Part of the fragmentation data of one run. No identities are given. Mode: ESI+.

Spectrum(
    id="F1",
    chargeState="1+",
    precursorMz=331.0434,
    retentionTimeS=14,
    mz_array=[287.0549,80.9480,82.9451,243.0654,331.0482,225.0547,96.9217,56.9653,140.0684,269.0435,305.0655,211.1056,219.0831,199.0754,191.0397,98.9189,211.9964,261.0767],
    intensity_array=[100,95,93,86,59,57,54,38,30,30,27,27,27,25,24,12,10,10]
)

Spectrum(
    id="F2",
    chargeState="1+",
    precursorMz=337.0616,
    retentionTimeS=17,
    mz_array=[337.0614,204.0242,132.0031,279.0559,203.0765,175.0452,138.0524,217.0562,80.9480,247.0663,146.0188,221.0871,178.0084,233.0507,164.0292,160.0344,62.9821,261.0451],
    intensity_array=[100,28,18,18,16,9,7,7,6,6,6,6,6,6,4,4,4,3]
)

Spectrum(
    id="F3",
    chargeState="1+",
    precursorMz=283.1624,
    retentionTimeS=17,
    mz_array=[166.0837,140.0680,283.1623,167.0875,74.0966],
    intensity_array=[100,54,10,3,2]
)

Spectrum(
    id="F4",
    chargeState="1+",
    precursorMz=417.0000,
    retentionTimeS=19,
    mz_array=[381.0258,199.9906,255.0328,337.0365,382.0286,323.0194,359.0434,80.9478,269.0490,62.9821,96.9217],
    intensity_array=[100,28,14,8,8,7,7,7,6,5,2]
)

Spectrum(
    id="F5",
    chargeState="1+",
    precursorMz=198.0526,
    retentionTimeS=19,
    mz_array=[198.0527,80.9480,82.9450,153.0634,138.0525,181.0581,155.0789,152.0686,137.0685,179.0906,180.0749],
    intensity_array=[100,75,33,24,17,12,6,5,4,4,3]
)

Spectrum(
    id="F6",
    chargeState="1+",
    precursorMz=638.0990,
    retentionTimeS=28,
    mz_array=[160.0607,293.0978,132.0654,347.0159,303.0266,200.7615,99.0916,130.8383,60.9633],
    intensity_array=[100,54,47,9,6,5,5,4,4]
)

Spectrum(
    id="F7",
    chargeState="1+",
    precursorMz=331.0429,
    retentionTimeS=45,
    mz_array=[287.0548,243.0650,225.0547,56.9652,269.0445,305.0651,199.0750,261.0761,164.0231,217.0858,125.1075,251.0339,144.0330,288.0586,231.0657,201.0539,200.0226,181.0638],
    intensity_array=[100,78,72,50,45,40,24,19,15,15,12,9,9,9,8,8,7,7]
)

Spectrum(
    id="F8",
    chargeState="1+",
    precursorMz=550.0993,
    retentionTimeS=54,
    mz_array=[188.0705,205.0971,146.0596,302.0207,391.4495,385.4574,298.8586,290.9381],
    intensity_array=[100,18,17,7,4,4,4,3]
)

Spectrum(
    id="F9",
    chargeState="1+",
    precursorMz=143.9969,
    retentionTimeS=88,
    mz_array=[84.9598,122.0191,120.0235,102.9702,97.0076,120.9807,78.9971,56.9652],
    intensity_array=[100,36,34,23,11,10,3,3]
)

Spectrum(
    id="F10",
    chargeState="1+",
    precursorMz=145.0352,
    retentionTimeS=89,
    mz_array=[122.0192,84.9598,118.0651,97.0076,102.9703],
    intensity_array=[100,21,10,9,6]
)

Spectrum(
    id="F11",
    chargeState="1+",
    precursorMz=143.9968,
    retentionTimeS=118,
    mz_array=[84.9597,122.0191,120.0235,102.9702,97.0075,120.9808,102.0126],
    intensity_array=[100,44,37,28,15,9,4]
)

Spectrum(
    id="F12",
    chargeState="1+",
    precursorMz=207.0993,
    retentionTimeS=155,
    mz_array=[84.9597,207.0990,143.9965,102.9701,120.9806,125.9865,149.0594,56.8978,55.0539],
    intensity_array=[100,47,37,21,9,9,5,4,3]
)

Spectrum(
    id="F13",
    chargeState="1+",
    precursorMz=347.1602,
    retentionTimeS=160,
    mz_array=[347.1633,273.1235,315.1338,274.1075,329.1492,255.1126,287.1385,301.1161,227.1158,228.1016,241.0972,85.0130,80.9480,63.9042],
    intensity_array=[100,96,95,28,27,23,10,9,8,8,7,6,6,5]
)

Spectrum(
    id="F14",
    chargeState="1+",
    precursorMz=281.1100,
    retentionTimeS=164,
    mz_array=[180.0210,222.0317,60.0812,281.1063,181.0238,223.0349,163.9152,121.1380,207.8833,56.0626],
    intensity_array=[100,89,86,8,4,4,3,2,2,2]
)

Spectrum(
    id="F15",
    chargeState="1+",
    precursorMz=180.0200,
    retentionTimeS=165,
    mz_array=[56.9653,116.0019,97.9912,134.0125,116.9718,105.0333,155.9747,140.0685,123.0442,180.0209,106.0373,82.9120,152.0235,143.1398,89.9371,79.9982],
    intensity_array=[100,53,49,48,27,25,10,9,9,7,5,4,4,4,3,3]
)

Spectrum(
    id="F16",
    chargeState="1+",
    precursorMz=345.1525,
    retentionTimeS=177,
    mz_array=[345.1524,112.0994,302.0205,70.0654,223.8193,71.9223,155.1095],
    intensity_array=[100,22,7,4,3,3,3]
)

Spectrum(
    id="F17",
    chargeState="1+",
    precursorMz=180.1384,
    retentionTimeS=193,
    mz_array=[56.9652,180.1379,116.0017,134.0123,97.9913,116.9718,140.0683,156.9699,139.9875,148.9620,152.0232,109.0520,113.9638,74.9756,83.0640,123.0807,134.8737,72.9376],
    intensity_array=[100,92,48,39,38,25,11,9,5,5,4,3,3,3,2,2,2,2]
)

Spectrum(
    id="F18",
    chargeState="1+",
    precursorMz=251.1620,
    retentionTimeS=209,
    mz_array=[251.1613,245.1908,100.0565],
    intensity_array=[100,6,5]
)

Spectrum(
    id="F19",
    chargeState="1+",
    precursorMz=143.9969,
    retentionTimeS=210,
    mz_array=[84.9598,122.0192,120.0235,102.9703,97.0076,120.9809,79.0179,88.0232,60.9581],
    intensity_array=[100,69,41,24,22,10,8,6,5]
)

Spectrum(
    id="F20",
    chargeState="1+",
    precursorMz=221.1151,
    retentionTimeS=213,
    mz_array=[221.1148,90.9769,156.9690,134.0124],
    intensity_array=[100,16,13,9]
)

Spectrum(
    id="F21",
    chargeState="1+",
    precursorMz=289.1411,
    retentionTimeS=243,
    mz_array=[289.1405,90.9766,160.0216,220.9348,91.9115,242.9079,149.1287,51.9513],
    intensity_array=[100,44,19,8,6,6,4,4]
)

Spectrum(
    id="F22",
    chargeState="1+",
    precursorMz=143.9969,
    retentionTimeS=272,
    mz_array=[84.9598,122.0192,120.0237,121.9663,79.0179,102.9703,97.0078,88.0230,120.9809,103.0211,56.9653,60.9582,62.9295,70.0129,120.9650,134.0123],
    intensity_array=[100,95,36,31,25,24,20,13,12,8,7,4,3,3,2,2]
)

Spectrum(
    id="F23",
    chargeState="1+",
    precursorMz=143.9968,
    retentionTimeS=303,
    mz_array=[121.9661,84.9598,122.0191,79.0180,120.0236,88.0231,102.9702,62.9294,97.0075,103.9555,120.9807,56.9652,120.9648,60.9580,70.0130,78.9973,134.0123],
    intensity_array=[100,99,79,39,24,24,22,16,13,11,9,8,8,7,3,2,2]
)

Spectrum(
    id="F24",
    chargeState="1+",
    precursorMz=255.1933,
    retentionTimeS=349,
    mz_array=[255.1916,232.9272,195.1373,241.1681],
    intensity_array=[100,12,11,6]
)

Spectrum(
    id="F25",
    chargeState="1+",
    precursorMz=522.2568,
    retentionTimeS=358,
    mz_array=[461.2042,167.9795,522.2556,124.9378,125.0923,316.9425,62.9820,78.1059],
    intensity_array=[100,55,14,9,7,7,7,6]
)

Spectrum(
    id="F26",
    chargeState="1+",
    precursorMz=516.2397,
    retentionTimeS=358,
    mz_array=[473.1968,455.1860,172.9520,228.9788,319.1942,474.2010,210.9676,337.2048,390.7499,318.0217,338.2095,151.8393,250.8336,137.9122,116.9324],
    intensity_array=[100,28,22,21,11,8,7,7,6,6,5,5,5,4,4]
)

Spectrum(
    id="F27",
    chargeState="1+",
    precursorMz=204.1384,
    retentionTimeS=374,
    mz_array=[113.9637,204.1384,131.9742,154.9904,72.9374,133.1009,112.9654],
    intensity_array=[100,54,46,5,4,2,2]
)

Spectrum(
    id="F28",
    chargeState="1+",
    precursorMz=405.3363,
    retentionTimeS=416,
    mz_array=[140.0376,387.3240,405.3357,133.0640,176.8233,304.3165,145.0997,93.0697,67.0687,55.9696],
    intensity_array=[100,36,24,7,6,6,5,5,5,4]
)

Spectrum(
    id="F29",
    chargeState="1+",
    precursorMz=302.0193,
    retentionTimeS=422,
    mz_array=[112.0994,70.0656,72.9374,302.0180,90.9479,99.9479,71.9295,116.9510,256.8849,229.9982,84.9593,130.9655,132.9460,117.9583,261.0143,99.0917,115.9796,57.9676],
    intensity_array=[100,21,15,14,11,5,5,5,5,4,4,4,4,3,3,3,3,3]
)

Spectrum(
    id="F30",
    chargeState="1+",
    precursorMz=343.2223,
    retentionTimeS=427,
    mz_array=[343.2227,112.0998,302.0188,91.9136,300.0232,240.2705,204.0572,86.1065,70.0658],
    intensity_array=[100,50,26,8,7,6,6,6,6]
)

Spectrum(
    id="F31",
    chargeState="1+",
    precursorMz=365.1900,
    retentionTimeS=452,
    mz_array=[301.1456,319.1562,281.1194,299.1295,279.1037,337.1679,283.1363,302.1501,297.1135,81.0701,320.1606,324.1597,72.9372,264.9883,70.9583],
    intensity_array=[100,89,23,23,11,10,8,4,4,4,4,3,3,2,2]
)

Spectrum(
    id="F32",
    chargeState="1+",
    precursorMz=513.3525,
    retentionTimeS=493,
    mz_array=[513.3537,371.2167,495.3424,77.9690,211.0707,267.1345,289.1781,147.0020,268.1429,99.1326,269.1476,451.2915,72.0218],
    intensity_array=[100,6,6,3,3,3,2,2,2,2,2,2,1]
)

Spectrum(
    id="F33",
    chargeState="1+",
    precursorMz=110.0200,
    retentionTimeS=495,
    mz_array=[87.0041,96.0093,67.0546,77.9989,97.0095,69.0450,81.0701,86.0065,72.9374,88.0044,90.9477,93.0448,83.0605,70.0402],
    intensity_array=[100,15,11,5,4,4,4,3,3,3,3,2,2,2]
)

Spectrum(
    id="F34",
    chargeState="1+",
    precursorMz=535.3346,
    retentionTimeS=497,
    mz_array=[535.3293,255.1565,390.4594,308.0903,288.8317,259.1355,221.7809,55.9702],
    intensity_array=[100,46,10,10,9,8,8,6]
)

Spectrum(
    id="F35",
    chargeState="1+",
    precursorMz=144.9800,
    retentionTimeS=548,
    mz_array=[121.9660,62.9294,103.9555,120.9651,144.9822],
    intensity_array=[100,24,11,5,4]
)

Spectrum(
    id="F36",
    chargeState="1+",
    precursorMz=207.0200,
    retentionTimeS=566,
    mz_array=[115.9641,133.9746,184.0017,165.1136,165.9911,83.0605,116.9714,156.9914,116.0524],
    intensity_array=[100,41,12,8,8,3,3,3,3]
)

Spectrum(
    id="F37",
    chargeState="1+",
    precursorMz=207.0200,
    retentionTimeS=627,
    mz_array=[115.9641,133.9746,184.0013,165.9909,116.9722,156.9906],
    intensity_array=[100,41,15,9,5,3]
)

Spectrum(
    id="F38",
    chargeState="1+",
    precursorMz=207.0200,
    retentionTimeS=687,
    mz_array=[115.9640,133.9746,184.0014,165.9908,116.9728,156.9911],
    intensity_array=[100,38,11,7,4,4]
)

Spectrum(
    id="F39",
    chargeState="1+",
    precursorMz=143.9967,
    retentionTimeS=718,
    mz_array=[79.0180,84.9597,121.9661,88.0232,122.0192,120.9649,102.9701,56.9652,62.9294,70.0127,120.9804,103.9555,60.9581,120.0235,116.9718,61.9281,97.0075,97.0281],
    intensity_array=[100,78,76,68,27,24,20,14,13,11,8,8,7,6,5,5,4,4]
)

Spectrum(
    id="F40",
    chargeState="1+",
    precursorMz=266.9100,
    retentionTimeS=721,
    mz_array=[220.9059,238.9170,192.9112,210.9212,243.8996,202.8951,220.8852,174.9004,221.9082,84.9598,243.9228],
    intensity_array=[100,29,27,19,17,10,9,8,7,5,4]
)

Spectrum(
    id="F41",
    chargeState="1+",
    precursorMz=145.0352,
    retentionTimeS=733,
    mz_array=[122.0192,121.9661,84.9598,62.9295,97.0076,102.9703,103.9554,78.9971,145.0354],
    intensity_array=[100,54,17,10,9,5,4,3,2]
)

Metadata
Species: Homo sapiens
MS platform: Q Exactive
Preparation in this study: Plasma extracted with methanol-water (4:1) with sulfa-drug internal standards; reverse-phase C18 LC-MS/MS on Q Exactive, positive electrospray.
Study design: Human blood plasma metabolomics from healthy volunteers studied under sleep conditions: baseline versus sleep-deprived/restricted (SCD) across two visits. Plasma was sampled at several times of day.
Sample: clinical group: sleep deprivation; method: C18 positive mode Q Exactive; time: Visit2; sampling clock time: 11:15; material: blood plasma; extract: methanol-water (4:1)
Title: ONR Primary - Human-Plasma
Accession: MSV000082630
